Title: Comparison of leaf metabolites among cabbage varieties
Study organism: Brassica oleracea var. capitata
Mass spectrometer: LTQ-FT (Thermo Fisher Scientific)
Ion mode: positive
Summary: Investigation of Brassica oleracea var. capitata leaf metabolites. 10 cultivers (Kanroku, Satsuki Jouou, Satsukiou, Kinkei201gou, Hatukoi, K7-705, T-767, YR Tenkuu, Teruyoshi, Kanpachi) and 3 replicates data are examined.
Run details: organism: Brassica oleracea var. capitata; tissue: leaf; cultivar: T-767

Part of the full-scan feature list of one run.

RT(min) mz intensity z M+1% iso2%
10.19 1104.705 7.6e3 - - -
10.19 609.235 5.4e3 - - -
10.22 631.007 3.2e4 - - -
10.22 195.087 1.4e4 - - -
10.22 193.034 1.4e4 - - -
10.25 210.058 3.9e4 - - -
10.25 234.061 2.5e4 - - -
10.25 601.045 2.2e4 - - -
10.25 230.990 1.7e4 - - -
10.25 629.999 1.4e4 - - -
10.25 308.000 9.3e3 - - -
10.27 249.206 2.1e4 - - -
10.27 786.141 1.4e4 - - -
10.27 402.077 1.3e4 - - -
10.27 294.263 1.1e4 - - -
10.27 402.093 8.2e3 - - -
10.30 437.960 1.3e4 - - -
10.30 647.025 1.3e4 - - -
10.32 230.990 1.5e4 - - -
10.32 223.580 9.9e3 - - -
10.32 376.046 9.4e3 - - -
10.32 223.583 9.4e3 - - -
10.35 236.184 2.8e4 - - -
10.35 906.427 1.7e4 - - -
10.35 195.087 1.4e4 - - -
10.35 1103.625 4.2e3 - - -
10.38 811.904 1.1e4 - - -
10.38 610.295 8.4e3 - - -
10.43 143.118 9.8e3 - - -
10.43 198.185 8.4e3 - - -
10.43 281.008 8.2e3 - - -
10.43 266.228 6.8e3 - - -
10.46 540.612 3.2e4 - - -
10.51 1147.755 1.2e4 - - -
10.54 266.232 3.8e4 - - -
10.59 236.184 2.8e4 - - -
10.59 469.353 2.6e4 - - -
10.59 249.206 1.6e4 - - -
10.59 382.029 1.3e4 - - -
10.62 324.207 1.2e4 - - -
10.64 224.185 1.3e4 - - -
10.67 380.037 8.6e3 - - -
10.70 171.076 1.5e4 - - -
10.70 539.617 1.1e4 - - -
10.70 359.747 9.4e3 - - -
10.70 172.133 5.5e3 - - -
10.73 198.185 1.2e4 - - -
10.73 223.584 6.2e3 - - -
10.76 249.206 2.0e4 - - -
10.76 269.810 9.8e3 - - -
10.76 215.849 9.2e3 - - -
10.76 811.902 8.1e3 - - -
10.76 609.243 5.8e3 - - -
10.81 818.412 1.7e4 - - -
10.81 1124.679 1.2e4 - - -
10.81 309.997 7.4e3 - - -
10.81 1121.728 6.2e3 - - -
10.84 198.185 1.3e4 - - -
10.87 259.091 1.7e4 - - -
10.87 381.035 1.6e4 - - -
10.87 641.269 9.5e3 - - -
10.87 611.264 5.9e3 - - -
10.90 469.353 3.1e4 - - -
10.90 359.749 1.2e4 - - -
10.90 359.743 9.6e3 - - -
10.90 810.452 8.0e3 2 71 -
10.93 818.914 1.3e4 - - -
10.93 223.581 6.3e3 - - -
10.93 143.118 5.0e3 - - -
10.93 377.046 4.4e3 - - -
10.99 379.038 3.9e4 - - -
10.99 195.087 1.6e4 - - -
10.99 539.616 1.2e4 - - -
11.04 811.919 2.2e4 - - -
11.04 223.107 9.4e3 - - -
11.04 308.269 8.3e3 - - -
11.08 469.353 3.3e4 - - -
11.11 470.356 1.7e4 - - -
11.11 539.628 1.3e4 - - -
11.11 753.065 7.9e3 - - -
11.14 195.087 1.2e4 - - -
11.17 551.852 1.3e4 - - -
11.17 539.604 9.7e3 - - -
11.17 359.754 9.4e3 - - -
11.20 236.184 2.9e4 - - -
11.20 307.081 1.4e4 - - -
11.20 224.185 1.3e4 - - -
11.20 182.081 1.1e4 - - -
11.20 269.813 9.1e3 - - -
11.20 1121.732 8.0e3 - - -
11.23 540.946 2.8e4 - - -
11.23 613.158 2.0e4 - - -
11.23 324.207 1.2e4 - - -
11.28 334.149 1.3e4 - - -
11.34 266.232 3.3e4 - - -
11.37 540.612 3.1e4 - - -
11.37 195.087 1.6e4 - - -
11.40 224.185 1.0e4 - - -
11.44 195.087 1.4e4 - - -
11.44 223.107 1.3e4 - - -
11.47 308.269 1.1e4 - - -
11.47 610.186 4.7e3 - - -
11.52 173.128 3.6e4 - - -
11.55 1119.644 7.4e3 - - -
11.58 810.436 1.2e4 - - -
11.58 753.066 1.2e4 - - -
11.61 1232.789 1.9e4 - - -
11.61 223.108 1.3e4 - - -
11.61 309.997 1.1e4 - - -
11.61 379.029 6.2e3 - - -
11.64 263.141 2.8e4 - - -
11.64 182.081 1.8e4 - - -
11.64 1495.730 1.4e4 - - -
11.64 143.117 7.8e3 - - -
11.67 380.300 2.0e4 - - -
11.67 811.400 1.8e4 - - -
11.67 755.062 1.1e4 - - -
11.67 380.022 1.1e4 - - -
11.70 223.107 1.7e4 - - -
11.70 182.080 1.1e4 - - -
11.74 173.126 2.3e4 - - -
11.74 224.185 1.6e4 - - -
11.74 235.167 5.2e3 - - -
11.77 811.902 1.2e4 - - -
11.77 818.912 1.0e4 - - -
11.77 268.061 9.9e3 - - -
11.81 149.074 1.2e4 - - -
11.87 1146.752 1.9e4 1 62 -
11.87 1123.676 1.6e4 - - -
11.90 266.232 3.2e4 - - -
11.90 610.210 1.6e4 - - -
11.93 236.184 2.9e4 - - -
11.93 612.208 2.2e4 - - -
11.98 132.101 3.1e4 - - -
12.01 132.100 2.0e4 - - -
12.04 174.131 4.4e4 - - -
12.04 380.023 1.7e4 - - -
12.04 235.184 1.1e4 - - -
12.07 377.033 1.4e4 - - -
12.12 303.227 2.3e4 - - -
12.15 379.038 3.9e4 - - -
12.20 313.115 4.3e4 - - -
12.20 223.106 3.8e4 - - -
12.20 182.079 3.3e4 - - -
12.20 149.074 2.3e4 - - -
12.20 263.146 1.2e4 - - -
12.22 297.037 1.8e4 - - -
12.25 297.039 3.7e4 - - -
12.31 195.087 1.4e4 - - -
12.34 236.184 3.5e4 - - -
12.34 610.210 1.5e4 - - -
12.34 810.436 1.1e4 - - -
12.37 266.232 2.9e4 - - -
12.37 1146.752 1.9e4 - - -
12.42 379.038 4.1e4 - - -
12.47 380.300 3.9e4 - - -
12.47 132.102 3.9e4 - - -
12.50 303.227 2.6e4 - - -
12.53 263.142 2.1e4 - - -
12.53 1101.618 2.0e4 - - -
12.53 380.036 9.7e3 - - -
12.55 253.128 4.2e4 - - -
12.58 379.038 3.0e4 1 17 -
12.61 610.210 2.2e4 - - -
12.66 612.207 2.7e4 - - -
12.75 195.087 1.6e4 - - -
12.78 253.126 4.1e4 - - -
12.78 198.185 1.0e4 - - -
12.81 253.124 1.8e4 - - -
12.81 224.185 1.3e4 - - -
12.84 1146.751 3.1e4 1 79 -
12.84 249.206 1.7e4 - - -
12.84 391.284 1.4e4 - - -
12.84 551.853 1.0e4 - - -
12.84 308.269 9.9e3 - - -
12.89 342.139 3.1e4 - - -
12.89 206.102 1.8e4 - - -
12.89 294.263 1.1e4 - - -
12.92 540.611 4.3e4 - - -
12.92 378.039 2.4e4 - - -
12.92 382.029 1.6e4 - - -
12.92 309.997 9.1e3 - - -
12.95 811.918 3.3e4 - - -
12.95 539.609 1.1e4 - - -
12.95 818.913 1.1e4 - - -
12.95 269.809 9.8e3 - - -
12.95 143.118 7.4e3 - - -
12.95 609.231 6.1e3 - - -
12.98 781.260 4.0e4 - - -
12.98 541.280 8.7e3 - - -
12.98 282.279 8.5e3 - - -
12.98 469.347 7.9e3 - - -
13.02 268.061 1.4e4 - - -
13.02 539.627 1.3e4 - - -
13.05 195.087 1.5e4 - - -
13.05 249.206 1.5e4 - - -
13.05 380.041 5.1e3 - - -
13.10 198.185 9.3e3 - - -
13.10 1148.759 7.2e3 - - -
13.17 224.185 1.8e4 - - -
